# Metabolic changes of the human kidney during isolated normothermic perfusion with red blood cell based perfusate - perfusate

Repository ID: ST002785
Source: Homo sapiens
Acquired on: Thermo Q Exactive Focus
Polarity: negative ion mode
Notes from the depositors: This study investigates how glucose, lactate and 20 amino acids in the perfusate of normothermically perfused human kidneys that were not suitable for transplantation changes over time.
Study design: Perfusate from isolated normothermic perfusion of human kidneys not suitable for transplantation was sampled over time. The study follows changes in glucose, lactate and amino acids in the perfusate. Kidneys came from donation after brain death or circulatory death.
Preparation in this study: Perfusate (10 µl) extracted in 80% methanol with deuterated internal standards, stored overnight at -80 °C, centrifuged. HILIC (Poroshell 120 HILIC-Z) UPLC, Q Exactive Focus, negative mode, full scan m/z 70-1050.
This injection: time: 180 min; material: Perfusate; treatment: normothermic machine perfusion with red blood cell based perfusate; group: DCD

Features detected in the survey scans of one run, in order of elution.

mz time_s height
137.892 469 7.1e4
98.967 469 6.0e4
286.025 469 4.9e4
321.003 469 4.3e4
221.070 469 3.9e4
237.061 469 3.6e4
178.991 469 3.1e4
369.109 470 4.3e4
366.163 470 9.7e4
463.093 470 8.0e4
243.048 471 3.2e4
374.148 471 1.4e5
125.024 471 7.3e4
223.080 471 4.5e4
443.109 471 3.6e4
117.049 472 3.8e4
95.014 472 3.2e4
179.120 473 3.1e4
178.944 473 4.0e4
244.056 474 1.2e5
205.052 474 7.9e4
162.842 475 5.3e4
215.117 475 3.3e4
360.122 476 1.6e5
547.168 476 7.9e4
265.075 476 4.5e4
441.122 476 3.6e4
373.043 476 3.2e4
149.045 476 2.3e5
261.059 476 1.1e5
373.152 476 4.5e4
156.912 477 6.6e4
245.114 477 3.4e4
276.131 477 3.1e4
131.035 477 2.6e5
160.935 477 2.6e5
321.080 478 2.0e5
267.072 478 7.7e4
124.066 478 6.7e4
85.029 478 9.0e4
270.091 478 6.2e4
72.993 478 4.5e4
185.093 479 7.8e4
125.900 479 5.2e4
161.935 479 3.5e4
162.049 479 1.1e5
247.124 479 4.0e4
105.989 480 3.6e4
280.979 480 2.9e4
216.981 480 6.9e4
175.024 480 3.4e4
159.887 480 3.3e4
207.139 480 3.1e4
448.131 480 5.4e4
345.138 480 3.7e4
189.003 481 3.5e4
168.089 481 3.2e4
102.028 481 4.0e4
118.927 482 3.8e4
166.013 482 1.3e5
156.944 482 3.1e4
165.005 483 2.8e5
335.049 483 2.1e5
181.060 483 1.6e5
251.998 483 7.5e4
266.946 483 6.3e4
347.083 484 1.0e5
168.018 484 8.5e4
186.045 484 3.2e4
230.016 484 1.7e5
125.900 484 5.9e4
224.979 485 2.9e4
249.024 485 3.4e4
213.017 485 3.0e4
218.103 486 8.8e4
144.038 486 6.7e4
123.027 486 3.3e4
123.902 486 1.7e5
271.103 486 8.2e4
125.900 486 6.0e4
149.097 487 3.3e4
152.996 487 4.8e4
246.074 487 3.8e4
147.946 488 4.2e4
255.072 488 5.4e4
119.000 488 4.2e4
125.900 489 5.4e4
158.910 490 4.0e4
466.142 490 4.3e4
187.041 491 1.3e5
246.073 491 3.8e4
119.070 491 3.3e4
319.006 491 3.6e4
165.837 491 3.5e4
163.840 491 2.8e4
125.900 492 4.6e4
75.009 492 2.1e5
118.999 493 3.7e4
266.088 495 8.9e4
207.068 495 3.2e4
242.096 495 6.4e4
326.109 496 1.4e5
229.119 496 1.8e5
119.069 496 4.0e4
147.049 497 6.9e4
116.035 497 5.0e4
125.900 497 4.1e4
310.114 498 1.2e5
263.074 498 4.5e4
292.115 498 3.9e4
231.023 498 2.9e4
361.134 498 8.6e4
328.124 498 8.0e4
203.053 498 5.8e4
227.960 498 3.7e4
372.139 499 4.9e4
309.102 499 3.8e4
125.900 500 4.2e4
375.167 500 3.0e4
376.164 500 6.8e4
279.089 501 7.3e4
246.074 501 4.0e4
306.993 501 3.3e4
344.134 501 2.1e5
125.900 501 4.2e4
162.893 501 3.8e4
163.061 502 8.7e4
232.105 502 2.9e4
280.997 502 6.7e4
227.077 502 7.9e4
147.045 502 5.6e4
284.049 502 5.6e4
119.001 502 3.6e4
370.139 503 9.4e4
299.007 503 3.4e4
310.150 503 2.2e5
127.076 503 1.3e5
346.150 503 6.2e4
246.074 503 4.3e4
285.045 503 2.2e5
215.128 504 4.8e4
138.860 504 4.5e4
172.069 504 8.6e4
365.119 505 3.7e4
326.088 506 4.4e4
185.056 506 2.7e5
312.165 507 5.3e4
180.956 507 4.2e4
71.014 509 1.3e5
125.900 511 4.9e4
157.872 512 3.0e4
223.061 513 3.1e4
132.091 515 4.4e4
131.084 516 3.9e4
226.075 516 8.7e4
417.173 516 5.5e4
173.045 516 5.3e4
212.089 518 1.2e5
125.900 518 4.7e4
346.992 518 3.3e4
119.070 519 3.0e4
303.084 519 3.1e4
130.127 519 2.9e4
187.072 520 2.1e5
140.986 520 9.2e4
250.068 520 3.5e4
115.921 523 6.9e4
171.077 523 4.8e4
240.870 524 3.4e4
173.056 524 8.4e4
186.017 526 3.3e4
149.047 527 4.1e4
125.900 528 4.6e4
96.986 529 5.8e4
125.900 530 3.7e4
201.113 532 4.1e4
490.168 532 5.9e4
383.145 532 3.7e4
225.064 532 3.1e4
144.045 533 4.8e4
299.070 533 4.9e4
140.986 534 8.6e4
285.085 534 5.1e4
158.061 535 6.1e4
125.900 535 4.8e4
118.999 536 3.3e4
137.035 537 8.6e4
125.900 538 3.8e4
119.000 538 3.5e4
140.986 539 9.2e4
125.900 543 3.8e4
140.986 543 8.9e4
306.130 543 3.9e4
214.021 544 5.1e4
243.135 544 6.5e4
330.122 544 3.1e4
119.000 545 3.8e4
328.106 545 1.2e5
140.986 545 9.6e4
230.046 545 6.1e4
